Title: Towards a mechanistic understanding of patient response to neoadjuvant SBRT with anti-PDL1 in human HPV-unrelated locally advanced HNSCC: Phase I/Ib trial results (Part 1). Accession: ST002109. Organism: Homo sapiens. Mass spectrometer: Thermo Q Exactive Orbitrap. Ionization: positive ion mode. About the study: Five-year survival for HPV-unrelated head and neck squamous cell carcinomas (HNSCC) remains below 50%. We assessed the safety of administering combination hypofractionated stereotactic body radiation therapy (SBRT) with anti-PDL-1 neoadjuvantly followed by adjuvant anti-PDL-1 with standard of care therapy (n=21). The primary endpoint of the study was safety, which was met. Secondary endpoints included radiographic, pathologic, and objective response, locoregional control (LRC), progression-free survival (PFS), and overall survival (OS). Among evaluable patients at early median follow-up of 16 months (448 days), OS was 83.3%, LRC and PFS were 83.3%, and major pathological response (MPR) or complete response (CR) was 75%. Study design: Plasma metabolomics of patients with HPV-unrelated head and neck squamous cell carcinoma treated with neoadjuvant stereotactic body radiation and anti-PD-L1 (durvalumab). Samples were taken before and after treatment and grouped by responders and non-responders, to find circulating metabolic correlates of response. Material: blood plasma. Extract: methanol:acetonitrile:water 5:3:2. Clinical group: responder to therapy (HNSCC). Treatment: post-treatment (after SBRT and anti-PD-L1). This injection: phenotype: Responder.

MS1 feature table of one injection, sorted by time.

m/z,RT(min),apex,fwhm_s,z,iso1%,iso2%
125.059,2.73,9.2e3,2,-,-,-
196.091,2.73,8.1e3,3,-,-,-
130.098,2.73,1.1e4,10,-,-,-
182.081,2.73,8.1e3,5,-,-,-
161.078,2.74,1.3e4,28,-,-,-
281.247,2.74,7.0e3,4,-,-,-
143.045,2.75,1.1e4,10,-,-,-
769.556,2.75,8.8e3,4,-,-,-
253.216,2.75,7.9e3,4,-,-,-
189.101,2.75,7.4e3,4,-,-,-
299.079,2.76,1.0e4,7,-,-,-
130.050,2.77,2.1e5,46,-,-,-
128.045,2.77,2.1e4,8,-,-,-
702.561,2.77,1.2e4,5,-,-,-
164.093,2.77,1.1e4,5,-,-,-
85.053,2.77,1.1e4,4,-,-,-
127.074,2.77,9.9e3,2,-,-,-
429.088,2.77,9.3e3,3,-,-,-
149.090,2.77,7.5e3,3,-,-,-
109.102,2.77,1.1e4,12,-,-,-
167.930,2.77,1.0e4,4,-,-,-
268.263,2.77,8.9e3,6,-,-,-
269.226,2.78,3.9e4,2,-,-,-
733.556,2.78,1.1e4,4,-,-,-
129.102,2.78,9.4e3,2,-,-,-
269.107,2.78,8.8e3,4,-,-,-
154.086,2.79,1.8e4,35,-,-,-
99.044,2.79,9.3e3,4,-,-,-
87.045,2.79,8.9e3,4,-,-,-
113.060,2.79,4.8e4,3,-,-,-
151.069,2.79,1.1e4,4,-,-,-
241.119,2.79,9.0e3,10,-,-,-
224.067,2.80,1.2e4,7,-,-,-
776.605,2.80,1.1e4,2,-,-,-
170.081,2.80,1.0e4,6,-,-,-
131.534,2.80,1.0e4,4,-,-,-
125.035,2.80,9.8e3,5,-,-,-
146.117,2.81,4.7e4,3,-,-,-
119.082,2.81,1.8e4,7,-,-,-
766.573,2.81,1.3e4,11,-,-,-
106.053,2.81,8.9e3,4,-,-,-
135.003,2.81,7.9e3,6,-,-,-
797.584,2.81,1.3e4,6,-,-,-
465.128,2.81,1.2e4,10,-,-,-
79.042,2.81,1.1e4,10,-,-,-
178.080,2.81,9.8e3,3,-,-,-
111.044,2.82,1.3e4,11,-,-,-
89.507,2.82,7.9e3,3,-,-,-
113.060,2.83,4.0e4,2,-,-,-
132.066,2.83,1.2e4,11,-,-,-
111.021,2.83,1.2e4,7,-,-,-
123.043,2.83,9.8e3,4,-,-,-
197.067,2.84,1.5e4,11,-,-,-
160.080,2.84,1.4e4,12,-,-,-
115.039,2.84,1.4e4,8,-,-,-
281.247,2.84,1.0e4,4,-,-,-
81.018,2.84,8.3e3,6,-,-,-
636.758,2.85,6.5e4,28,-,-,-
113.060,2.85,4.4e4,3,-,-,-
354.336,2.85,1.4e4,2,-,-,-
109.059,2.85,1.3e4,14,-,-,-
798.538,2.85,1.3e4,7,-,-,-
269.211,2.85,1.3e4,10,-,-,-
595.156,2.85,1.1e4,37,-,-,-
181.145,2.85,9.0e3,3,-,-,-
122.035,2.85,8.8e3,5,-,-,-
206.067,2.85,8.1e3,2,-,-,-
213.983,2.85,7.5e3,2,-,-,-
614.776,2.85,5.3e4,25,-,-,-
147.079,2.85,1.9e4,8,-,-,-
127.070,2.85,1.1e4,3,-,-,-
154.134,2.85,9.8e3,8,-,-,-
110.522,2.85,8.7e3,5,-,-,-
658.740,2.86,8.5e3,3,-,-,-
86.097,2.87,5.6e4,2,-,-,-
108.081,2.87,3.3e4,2,-,-,-
170.096,2.87,1.1e4,7,-,-,-
268.263,2.87,1.7e4,4,-,-,-
133.076,2.87,9.6e3,2,-,-,-
176.082,2.87,8.3e3,2,-,-,-
281.051,2.88,1.3e4,5,-,-,-
247.096,2.88,1.2e4,7,-,-,-
202.072,2.88,9.0e3,3,-,-,-
256.263,2.89,4.2e4,3,-,-,-
113.060,2.90,4.5e4,3,-,-,-
82.638,2.90,3.0e4,6,-,-,-
83.487,2.90,3.0e4,4,-,-,-
172.956,2.90,9.2e3,2,-,-,-
223.988,2.91,1.7e4,29,-,-,-
282.279,2.91,6.9e4,2,-,-,-
178.097,2.91,1.4e4,19,-,-,-
164.093,2.91,1.1e4,8,-,-,-
156.113,2.91,7.5e3,3,-,-,-
542.321,2.92,1.4e4,3,-,-,-
208.957,2.92,9.0e3,3,-,-,-
150.128,2.93,1.3e4,6,-,-,-
110.080,2.93,1.0e4,7,-,-,-
164.069,2.93,1.0e4,2,-,-,-
595.135,2.93,1.2e4,7,-,-,-
356.070,2.93,1.2e4,5,-,-,-
151.087,2.94,1.1e4,5,-,-,-
137.107,2.94,9.6e3,5,-,-,-
236.114,2.95,1.1e4,6,-,-,-
299.079,2.95,1.0e4,4,-,-,-
158.081,2.95,1.3e4,9,-,-,-
86.072,2.95,1.3e4,5,-,-,-
112.059,2.95,9.5e3,3,-,-,-
83.487,2.96,2.8e4,7,-,-,-
222.098,2.96,2.4e4,2,-,-,-
176.101,2.96,1.4e4,15,-,-,-
229.119,2.96,1.4e4,6,-,-,-
107.048,2.96,1.4e4,13,-,-,-
175.061,2.96,1.2e4,3,-,-,-
135.055,2.96,1.1e4,5,-,-,-
148.074,2.96,1.1e4,10,-,-,-
71.025,2.96,1.0e4,3,-,-,-
141.014,2.96,9.5e3,2,-,-,-
134.045,2.97,1.6e4,16,-,-,-
168.065,2.97,1.3e4,3,-,-,-
154.093,2.97,1.2e4,3,-,-,-
123.043,2.97,1.2e4,6,-,-,-
189.101,2.97,1.2e4,4,-,-,-
595.156,2.97,1.2e4,4,-,-,-
228.232,2.97,1.1e4,5,-,-,-
150.085,2.97,1.1e4,3,-,-,-
115.039,2.97,1.1e4,4,-,-,-
102.068,2.97,9.9e3,4,-,-,-
140.126,2.97,8.7e3,5,-,-,-
82.639,2.97,2.3e4,7,-,-,-
112.095,2.97,1.4e4,3,-,-,-
156.065,2.98,1.1e4,7,-,-,-
213.983,2.98,1.0e4,7,-,-,-
108.081,2.98,2.4e4,5,-,-,-
119.082,2.98,1.7e4,4,-,-,-
96.922,2.98,1.6e4,2,-,-,-
100.113,2.98,1.5e4,5,-,-,-
167.930,2.98,1.4e4,9,-,-,-
115.076,2.98,1.3e4,9,-,-,-
100.087,2.98,1.1e4,9,-,-,-
247.096,2.98,1.1e4,4,-,-,-
226.180,2.99,3.8e4,3,-,-,-
228.196,2.99,3.5e4,2,-,-,-
354.336,2.99,1.5e4,2,-,-,-
111.021,2.99,1.3e4,2,-,-,-
83.081,3.00,2.3e4,11,-,-,-
209.153,3.00,2.3e4,3,-,-,-
768.551,3.00,1.2e4,4,-,-,-
114.079,3.00,1.4e4,9,-,-,-
203.093,3.02,2.0e4,9,-,-,-
181.084,3.02,1.9e4,4,-,-,-
595.135,3.02,1.6e4,7,-,-,-
269.211,3.02,1.5e4,9,-,-,-
87.045,3.02,1.5e4,5,-,-,-
142.110,3.02,1.3e4,7,-,-,-
113.060,3.02,4.6e4,6,-,-,-
86.037,3.02,2.6e4,10,-,-,-
176.082,3.02,1.5e4,8,-,-,-
245.114,3.03,2.0e4,12,-,-,-
212.093,3.03,1.4e4,7,-,-,-
536.165,3.04,5.4e4,6,1,48,-
595.156,3.04,1.7e4,7,-,-,-
557.094,3.04,1.6e4,3,-,-,-
221.103,3.04,1.2e4,4,-,-,-
248.059,3.04,1.1e4,4,-,-,-
170.096,3.04,1.1e4,6,-,-,-
113.060,3.05,3.8e4,3,-,-,-
136.070,3.05,1.6e4,5,-,-,-
108.064,3.05,1.6e4,7,-,-,-
228.196,3.06,3.8e4,3,-,-,-
97.053,3.06,2.4e4,10,-,-,-
322.077,3.06,1.9e4,24,-,-,-
139.123,3.06,1.8e4,6,-,-,-
142.050,3.06,1.4e4,15,-,-,-
89.507,3.06,1.2e4,13,-,-,-
244.190,3.06,2.1e4,2,-,-,-
109.102,3.06,1.6e4,9,-,-,-
148.087,3.07,1.9e5,11,-,-,-
83.041,3.07,2.2e4,5,-,-,-
374.098,3.07,1.9e4,11,-,-,-
208.957,3.07,1.6e4,3,-,-,-
145.985,3.07,1.6e4,23,-,-,-
127.062,3.07,1.4e4,15,-,-,-
122.035,3.07,1.4e4,6,-,-,-
196.091,3.07,1.3e4,4,-,-,-
132.066,3.07,1.2e4,4,-,-,-
178.080,3.07,1.6e4,11,-,-,-
201.101,3.07,1.3e4,7,-,-,-
152.101,3.07,1.2e4,3,-,-,-
113.060,3.08,5.4e4,3,-,-,-
154.086,3.08,1.6e4,9,-,-,-
194.104,3.08,1.2e4,5,-,-,-
144.982,3.09,2.6e5,27,-,-,-
82.042,3.09,2.9e4,12,-,-,-
113.082,3.09,1.1e4,4,-,-,-
334.310,3.09,5.8e4,3,-,-,-
85.068,3.09,2.4e4,15,-,-,-
121.975,3.09,1.6e4,2,-,-,-
168.065,3.09,1.4e4,2,-,-,-
90.092,3.10,1.5e4,9,-,-,-
99.069,3.10,1.4e4,9,-,-,-
